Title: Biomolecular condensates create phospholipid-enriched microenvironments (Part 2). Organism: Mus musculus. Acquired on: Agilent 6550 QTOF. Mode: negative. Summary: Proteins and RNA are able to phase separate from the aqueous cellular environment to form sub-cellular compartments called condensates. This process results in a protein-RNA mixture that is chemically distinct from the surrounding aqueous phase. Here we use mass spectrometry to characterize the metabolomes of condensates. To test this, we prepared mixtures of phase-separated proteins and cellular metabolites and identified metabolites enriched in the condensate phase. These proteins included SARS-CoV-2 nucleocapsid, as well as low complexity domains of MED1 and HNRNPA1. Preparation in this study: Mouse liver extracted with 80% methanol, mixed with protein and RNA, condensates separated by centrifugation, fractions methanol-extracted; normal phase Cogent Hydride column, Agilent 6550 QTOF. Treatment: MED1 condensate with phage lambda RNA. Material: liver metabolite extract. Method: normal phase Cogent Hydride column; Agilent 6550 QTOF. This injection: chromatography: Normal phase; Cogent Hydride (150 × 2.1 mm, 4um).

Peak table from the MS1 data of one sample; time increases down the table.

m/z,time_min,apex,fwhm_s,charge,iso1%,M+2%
516.018,0.77,1.5e4,6,-,-,-
631.020,0.77,1.5e4,6,-,-,-
424.013,0.77,1.5e4,4,-,-,-
442.012,0.77,1.4e4,5,-,-,-
351.048,0.79,4.0e4,12,-,-,-
408.998,0.79,3.4e4,20,-,-,-
302.997,0.79,3.4e4,17,-,-,-
353.342,0.79,3.3e4,12,-,-,-
503.009,0.79,3.0e4,11,-,-,-
369.005,0.79,2.9e4,15,-,-,-
389.012,0.79,2.8e4,15,-,-,-
432.091,0.79,2.7e4,11,-,-,-
441.004,0.79,2.7e4,12,-,-,-
417.011,0.79,2.7e4,11,-,-,-
521.529,0.79,2.5e4,11,-,-,-
474.842,0.79,2.4e4,8,-,-,-
505.013,0.79,2.3e4,11,-,-,-
403.007,0.79,2.3e4,11,-,-,-
401.009,0.79,2.2e4,10,-,-,-
431.008,0.79,2.2e4,10,-,-,-
399.010,0.79,2.2e4,10,-,-,-
453.008,0.79,2.1e4,9,-,-,-
202.999,0.79,2.1e4,10,-,-,-
355.005,0.79,2.1e4,10,-,-,-
415.008,0.79,2.0e4,7,-,-,-
182.990,0.79,1.9e4,10,-,-,-
465.011,0.79,1.9e4,8,-,-,-
237.000,0.79,1.9e4,7,-,-,-
143.080,0.79,1.9e4,7,-,-,-
565.017,0.79,1.8e4,8,-,-,-
541.008,0.79,1.8e4,8,-,-,-
397.006,0.79,1.8e4,9,-,-,-
375.006,0.79,1.8e4,7,-,-,-
384.013,0.79,1.8e4,8,-,-,-
543.018,0.79,1.7e4,6,-,-,-
507.016,0.79,1.7e4,6,-,-,-
365.008,0.79,1.7e4,7,-,-,-
547.016,0.79,1.7e4,7,-,-,-
613.022,0.79,1.6e4,5,-,-,-
396.007,0.79,1.6e4,7,-,-,-
545.018,0.79,1.6e4,7,-,-,-
595.020,0.79,1.6e4,6,-,-,-
533.016,0.79,1.6e4,7,-,-,-
583.018,0.79,1.6e4,4,-,-,-
575.020,0.79,1.5e4,5,-,-,-
591.015,0.79,1.5e4,5,-,-,-
498.019,0.79,1.5e4,5,-,-,-
361.996,0.80,4.0e4,16,-,-,-
236.106,0.80,2.3e4,8,-,-,-
60.017,0.80,2.3e4,15,-,-,-
379.007,0.80,1.9e4,8,-,-,-
101.002,0.80,1.9e4,8,-,-,-
363.015,0.84,4.1e4,5,-,-,-
342.945,0.84,2.6e4,5,-,-,-
451.953,0.85,4.1e4,7,-,-,-
397.227,0.85,3.9e4,5,-,-,-
513.165,0.85,3.9e4,4,-,-,-
425.258,0.85,3.9e4,5,-,-,-
431.226,0.85,3.4e4,5,-,-,-
377.070,0.85,2.1e4,6,-,-,-
602.274,0.87,4.0e4,8,-,-,-
317.176,0.87,3.8e4,6,-,-,-
331.191,0.87,3.2e4,4,-,-,-
689.005,0.87,3.1e4,16,-,-,-
283.136,0.87,2.6e4,8,-,-,-
365.073,0.87,2.2e4,5,-,-,-
645.310,0.87,2.1e4,8,-,-,-
295.138,0.89,2.1e4,8,-,-,-
679.406,0.92,2.7e4,6,-,-,-
307.158,0.92,2.0e4,7,-,-,-
236.097,0.94,2.3e4,10,-,-,-
675.315,0.95,2.8e4,6,-,-,-
689.331,0.95,2.3e4,6,-,-,-
412.116,0.97,3.4e4,13,-,-,-
427.179,0.97,2.7e4,7,-,-,-
212.981,0.97,2.5e4,63,-,-,-
661.300,0.97,2.2e4,6,-,-,-
124.986,0.99,3.7e4,7,-,-,-
541.007,0.99,1.8e4,79,-,-,-
199.007,0.99,1.7e4,11,-,-,-
197.049,0.99,1.4e4,4,-,-,-
652.027,0.99,1.2e4,6,-,-,-
163.914,1.00,3.0e4,10,-,-,-
180.034,1.00,2.5e4,11,-,-,-
581.015,1.00,2.3e4,46,-,-,-
517.004,1.00,2.3e4,6,-,-,-
485.001,1.00,2.1e4,6,-,-,-
523.009,1.00,2.1e4,47,-,-,-
385.006,1.00,1.9e4,26,-,-,-
188.038,1.00,1.9e4,7,-,-,-
474.285,1.00,1.9e4,7,-,-,-
613.019,1.00,1.9e4,78,-,-,-
631.016,1.00,1.9e4,8,-,-,-
663.021,1.00,1.9e4,70,-,-,-
599.015,1.00,1.8e4,74,-,-,-
162.939,1.00,1.8e4,10,-,-,-
643.020,1.00,1.7e4,45,-,-,-
619.019,1.00,1.7e4,76,-,-,-
185.027,1.00,1.7e4,5,-,-,-
509.006,1.00,1.6e4,81,-,-,-
591.013,1.00,1.6e4,72,-,-,-
745.025,1.00,1.6e4,45,1,75,-
617.015,1.00,1.6e4,73,-,-,-
419.008,1.00,1.6e4,83,-,-,-
657.024,1.00,1.6e4,45,-,-,-
623.015,1.00,1.6e4,74,-,-,-
713.023,1.00,1.6e4,70,-,-,-
727.025,1.00,1.5e4,66,-,-,-
691.022,1.00,1.5e4,70,-,-,-
709.026,1.00,1.5e4,55,-,-,-
703.023,1.00,1.5e4,56,-,-,-
717.023,1.00,1.5e4,44,-,-,-
769.026,1.00,1.4e4,45,-,-,-
621.021,1.00,1.4e4,56,-,-,-
394.994,1.00,1.4e4,5,-,-,-
609.018,1.00,1.4e4,35,-,-,-
705.021,1.00,1.4e4,57,-,-,-
763.027,1.00,1.4e4,45,-,-,-
196.986,1.00,1.4e4,10,-,-,-
262.996,1.00,1.4e4,13,-,-,-
789.029,1.00,1.3e4,35,-,-,-
833.031,1.00,1.3e4,25,-,-,-
775.029,1.00,1.3e4,20,-,-,-
815.031,1.00,1.3e4,30,-,-,-
801.029,1.00,1.3e4,25,-,-,-
702.029,1.00,1.3e4,6,-,-,-
668.027,1.00,1.2e4,13,-,-,-
762.030,1.00,1.2e4,14,-,-,-
827.032,1.00,1.2e4,26,-,-,-
728.032,1.00,1.2e4,15,-,-,-
638.024,1.00,1.2e4,24,-,-,-
598.022,1.00,1.2e4,25,-,-,-
823.033,1.00,1.2e4,7,-,-,-
720.029,1.00,1.2e4,10,-,-,-
169.017,1.02,2.9e4,13,-,-,-
417.006,1.02,2.8e4,8,-,-,-
441.003,1.02,2.8e4,79,-,-,-
435.001,1.02,2.7e4,8,-,-,-
352.995,1.02,2.7e4,9,-,-,-
467.007,1.02,2.6e4,89,-,-,-
531.014,1.02,2.5e4,45,-,-,-
473.009,1.02,2.4e4,47,-,-,-
499.011,1.02,2.4e4,81,-,-,-
491.004,1.02,2.3e4,47,-,-,-
549.010,1.02,2.3e4,8,-,-,-
555.013,1.02,2.2e4,80,1,50,68
449.011,1.02,2.2e4,88,-,-,-
563.017,1.02,2.2e4,45,-,-,-
399.009,1.02,2.1e4,89,-,-,-
403.000,1.02,2.1e4,5,-,-,-
423.008,1.02,2.1e4,102,-,-,-
481.013,1.02,2.1e4,46,-,-,-
513.015,1.02,2.0e4,82,-,-,-
595.019,1.02,2.0e4,46,1,59,81
505.011,1.02,2.0e4,91,-,-,-
487.014,1.02,1.9e4,90,-,-,-
479.011,1.02,1.9e4,75,-,-,-
567.010,1.02,1.9e4,77,-,-,-
645.021,1.02,1.9e4,45,1,62,79
587.016,1.02,1.9e4,78,-,-,-
431.010,1.02,1.9e4,81,-,-,-
545.016,1.02,1.9e4,45,-,-,-
573.012,1.02,1.8e4,74,-,-,-
535.006,1.02,1.8e4,7,-,-,-
605.016,1.02,1.8e4,78,-,-,-
627.020,1.02,1.8e4,46,-,-,-
511.014,1.02,1.8e4,45,-,-,-
497.012,1.02,1.8e4,39,-,-,-
455.010,1.02,1.7e4,91,-,-,-
651.021,1.02,1.7e4,70,-,-,-
655.018,1.02,1.7e4,72,-,-,-
493.014,1.02,1.7e4,76,-,-,-
561.016,1.02,1.7e4,75,-,-,-
611.019,1.02,1.7e4,71,-,-,-
637.019,1.02,1.7e4,73,-,-,-
519.013,1.02,1.7e4,78,-,-,-
687.020,1.02,1.7e4,71,-,-,-
677.024,1.02,1.7e4,68,-,-,-
633.021,1.02,1.7e4,72,-,-,-
649.017,1.02,1.7e4,25,-,-,-
387.006,1.02,1.7e4,88,-,-,-
579.015,1.02,1.7e4,46,-,-,-
593.018,1.02,1.7e4,74,-,-,-
607.020,1.02,1.6e4,45,-,-,-
381.008,1.02,1.6e4,61,-,-,-
681.020,1.02,1.6e4,74,-,-,-
625.020,1.02,1.6e4,73,-,-,-
715.025,1.02,1.6e4,45,-,-,-
601.019,1.02,1.6e4,45,-,-,-
683.023,1.02,1.6e4,70,-,-,-
503.009,1.02,1.6e4,17,-,-,-
437.004,1.02,1.6e4,13,-,-,-
337.007,1.02,1.6e4,15,-,-,-
569.016,1.02,1.6e4,77,-,-,-
495.013,1.02,1.6e4,75,-,-,-
529.013,1.02,1.6e4,75,-,-,-
699.021,1.02,1.6e4,45,-,-,-
739.027,1.02,1.6e4,45,-,-,-
733.025,1.02,1.6e4,45,-,-,-
501.013,1.02,1.6e4,76,-,-,-
543.017,1.02,1.6e4,75,-,-,-
461.013,1.02,1.6e4,74,-,-,-
695.023,1.02,1.6e4,46,-,-,-
585.012,1.02,1.5e4,73,-,-,-
352.006,1.02,1.5e4,5,-,-,-
547.013,1.02,1.5e4,74,-,-,-
527.012,1.02,1.5e4,43,-,-,-
685.020,1.02,1.5e4,46,-,-,-
629.018,1.02,1.5e4,72,-,-,-
719.023,1.02,1.5e4,68,-,-,-
483.013,1.02,1.5e4,44,-,-,-
297.004,1.02,1.5e4,12,-,-,-
507.014,1.02,1.5e4,57,-,-,-
451.011,1.02,1.5e4,76,-,-,-
751.025,1.02,1.5e4,45,1,76,88
577.018,1.02,1.5e4,45,-,-,-
275.002,1.02,1.5e4,15,-,-,-
421.002,1.02,1.5e4,4,-,-,-
357.006,1.02,1.5e4,45,-,-,-
659.023,1.02,1.5e4,45,-,-,-
723.024,1.02,1.5e4,44,-,-,-
559.010,1.02,1.5e4,5,-,-,-
521.013,1.02,1.5e4,69,-,-,-
603.016,1.02,1.5e4,45,-,-,-
463.008,1.02,1.5e4,4,-,-,-
679.022,1.02,1.5e4,56,-,-,-
411.010,1.02,1.5e4,72,-,-,-
639.022,1.02,1.5e4,45,-,-,-
589.018,1.02,1.5e4,73,-,-,-
379.008,1.02,1.5e4,14,-,-,-
401.011,1.02,1.5e4,17,-,-,-
701.022,1.02,1.5e4,70,-,-,-
615.019,1.02,1.4e4,45,-,-,-
583.018,1.02,1.4e4,73,-,-,-
725.023,1.02,1.4e4,56,-,-,-
777.028,1.02,1.4e4,27,-,-,-
707.026,1.02,1.4e4,66,-,-,-
721.026,1.02,1.4e4,45,-,-,-
673.021,1.02,1.4e4,45,-,-,-
325.002,1.02,1.4e4,8,-,-,-
313.001,1.02,1.4e4,16,-,-,-
641.017,1.02,1.4e4,45,-,-,-
765.028,1.02,1.4e4,55,-,-,-
653.023,1.02,1.4e4,45,-,-,-
757.027,1.02,1.4e4,45,-,-,-
489.013,1.02,1.4e4,70,-,-,-
743.026,1.02,1.4e4,45,-,-,-
809.031,1.02,1.4e4,30,-,-,-
632.023,1.02,1.4e4,13,-,-,-
447.007,1.02,1.4e4,4,-,-,-
805.029,1.02,1.4e4,31,-,-,-
225.000,1.02,1.3e4,5,-,-,-
548.019,1.02,1.3e4,8,-,-,-
671.024,1.02,1.3e4,70,-,-,-
433.011,1.02,1.3e4,44,-,-,-
783.028,1.02,1.3e4,43,-,-,-
761.026,1.02,1.3e4,44,-,-,-
767.028,1.02,1.3e4,6,-,-,-
791.030,1.02,1.3e4,33,-,-,-
759.027,1.02,1.3e4,45,-,-,-
374.012,1.02,1.3e4,7,-,-,-
793.028,1.02,1.3e4,25,-,-,-
797.030,1.02,1.3e4,28,-,-,-
735.026,1.02,1.3e4,31,-,-,-
498.019,1.02,1.3e4,29,-,-,-
682.027,1.02,1.3e4,20,-,-,-
516.018,1.02,1.3e4,37,-,-,-
787.027,1.02,1.3e4,35,-,-,-
781.026,1.02,1.3e4,43,-,-,-
630.023,1.02,1.3e4,37,-,-,-
819.028,1.02,1.3e4,32,-,-,-
439.010,1.02,1.3e4,7,-,-,-
729.025,1.02,1.3e4,45,-,-,-
779.027,1.02,1.3e4,45,-,-,-
817.031,1.02,1.3e4,26,-,-,-
845.030,1.02,1.3e4,6,-,-,-
594.022,1.02,1.3e4,7,-,-,-
413.008,1.02,1.3e4,10,-,-,-
813.029,1.02,1.3e4,44,-,-,-
614.024,1.02,1.3e4,9,-,-,-
847.036,1.02,1.3e4,5,-,-,-
457.011,1.02,1.3e4,6,-,-,-
642.023,1.02,1.3e4,9,-,-,-
648.024,1.02,1.2e4,8,-,-,-
730.030,1.02,1.2e4,12,-,-,-
821.032,1.02,1.2e4,22,-,-,-
706.027,1.02,1.2e4,18,-,-,-
785.030,1.02,1.2e4,28,-,-,-
538.019,1.02,1.2e4,15,-,-,-
580.020,1.02,1.2e4,6,-,-,-
610.023,1.02,1.2e4,8,-,-,-
732.029,1.02,1.2e4,10,-,-,-
680.028,1.02,1.2e4,19,-,-,-
626.027,1.02,1.2e4,12,-,-,-
644.026,1.02,1.2e4,16,-,-,-
811.030,1.02,1.2e4,5,-,-,-
799.028,1.02,1.2e4,36,-,-,-
831.029,1.02,1.2e4,25,-,-,-
624.021,1.02,1.2e4,5,-,-,-
859.034,1.02,1.2e4,7,-,-,-
602.024,1.02,1.2e4,18,-,-,-
756.028,1.02,1.2e4,6,-,-,-
608.025,1.02,1.2e4,6,-,-,-
588.022,1.02,1.2e4,7,-,-,-
628.023,1.02,1.2e4,12,-,-,-
562.022,1.02,1.2e4,6,-,-,-
744.029,1.02,1.2e4,17,-,-,-
794.033,1.02,1.2e4,6,-,-,-
488.017,1.02,1.2e4,9,-,-,-
718.028,1.02,1.1e4,6,-,-,-
317.009,1.04,2.6e4,6,-,-,-
335.003,1.04,2.5e4,19,-,-,-
302.997,1.04,2.3e4,12,-,-,-
142.995,1.04,1.9e4,6,-,-,-
483.151,1.04,1.8e4,4,-,-,-
525.017,1.04,1.7e4,25,-,-,-
304.999,1.04,1.6e4,11,-,-,-
575.018,1.04,1.5e4,74,-,-,-
731.023,1.04,1.5e4,67,-,-,-
370.998,1.04,1.5e4,5,-,-,-
310.001,1.04,1.4e4,12,-,-,-
539.017,1.04,1.4e4,68,-,-,-
515.015,1.04,1.4e4,14,-,-,-
475.014,1.04,1.4e4,71,-,-,-
533.015,1.04,1.4e4,75,-,-,-
471.012,1.04,1.4e4,15,-,-,-
771.029,1.04,1.3e4,55,-,-,-
606.022,1.04,1.3e4,15,-,-,-
466.017,1.04,1.3e4,39,-,-,-
708.031,1.04,1.3e4,17,-,-,-
612.023,1.04,1.2e4,18,-,-,-
712.028,1.04,1.2e4,20,-,-,-
676.028,1.04,1.2e4,18,-,-,-
700.027,1.04,1.2e4,11,-,-,-
760.028,1.04,1.2e4,6,-,-,-
570.022,1.04,1.1e4,15,-,-,-
661.039,1.05,3.1e4,20,-,-,-
235.954,1.05,2.8e4,23,-,-,-
270.985,1.05,2.8e4,17,-,-,-
157.955,1.05,2.5e4,8,-,-,-
80.917,1.05,2.4e4,12,-,-,-
245.987,1.05,2.4e4,16,-,-,-
241.073,1.05,2.4e4,7,-,-,-
983.001,1.05,2.3e4,18,-,-,-
414.971,1.05,2.0e4,4,-,-,-
78.919,1.05,1.9e4,10,-,-,-
443.920,1.05,1.7e4,5,-,-,-
159.940,1.05,1.7e4,6,-,-,-
255.088,1.05,1.6e4,4,-,-,-
662.032,1.05,1.4e4,23,-,-,-
770.033,1.05,1.4e4,8,-,-,-
658.035,1.05,1.4e4,16,-,-,-
807.030,1.05,1.3e4,27,-,-,-
356.172,1.05,1.3e4,20,-,-,-
424.012,1.05,1.2e4,12,-,-,-
738.030,1.05,1.2e4,8,-,-,-
664.027,1.05,1.1e4,9,-,-,-
403.066,1.07,4.0e4,18,-,-,-
155.001,1.07,3.5e4,11,-,-,-
361.996,1.07,3.4e4,7,-,-,-
389.009,1.07,1.8e4,22,-,-,-
468.242,1.07,1.7e4,4,-,-,-
690.020,1.07,1.7e4,18,-,-,-
463.098,1.07,1.6e4,13,-,-,-
349.096,1.07,1.6e4,5,-,-,-
363.008,1.07,1.6e4,44,-,-,-
499.101,1.07,1.5e4,15,-,-,-
560.228,1.07,1.4e4,9,-,-,-
374.050,1.07,1.4e4,9,-,-,-
347.998,1.07,1.4e4,9,-,-,-
164.002,1.07,1.3e4,8,-,-,-
289.002,1.07,1.3e4,4,-,-,-
130.945,1.08,4.3e4,11,-,-,-
288.930,1.08,3.8e4,5,-,-,-
324.006,1.08,3.6e4,6,-,-,-
405.019,1.08,3.6e4,13,-,-,-
117.929,1.08,3.2e4,15,-,-,-
140.986,1.08,2.9e4,15,-,-,-
309.102,1.08,2.6e4,15,-,-,-
487.163,1.08,2.6e4,5,-,-,-
607.131,1.08,2.1e4,11,-,-,-
632.091,1.08,2.0e4,6,-,-,-
656.034,1.08,1.8e4,18,-,-,-
202.998,1.08,1.8e4,20,-,-,-
669.024,1.08,1.7e4,71,1,69,-
363.006,1.08,1.5e4,10,-,-,-
361.014,1.08,1.4e4,9,-,-,-
360.003,1.08,1.3e4,11,-,-,-
633.292,1.08,1.3e4,7,-,-,-
377.197,1.10,4.4e4,11,-,-,-
393.192,1.10,3.9e4,12,-,-,-
529.211,1.10,2.9e4,5,-,-,-
185.015,1.10,2.2e4,10,-,-,-
363.181,1.10,2.2e4,9,-,-,-
698.019,1.10,1.7e4,22,-,-,-
400.017,1.10,1.3e4,9,-,-,-
828.317,1.12,2.1e4,5,-,-,-
416.002,1.12,1.7e4,6,-,-,-
334.063,1.12,1.6e4,12,-,-,-
697.024,1.12,1.6e4,70,-,-,-
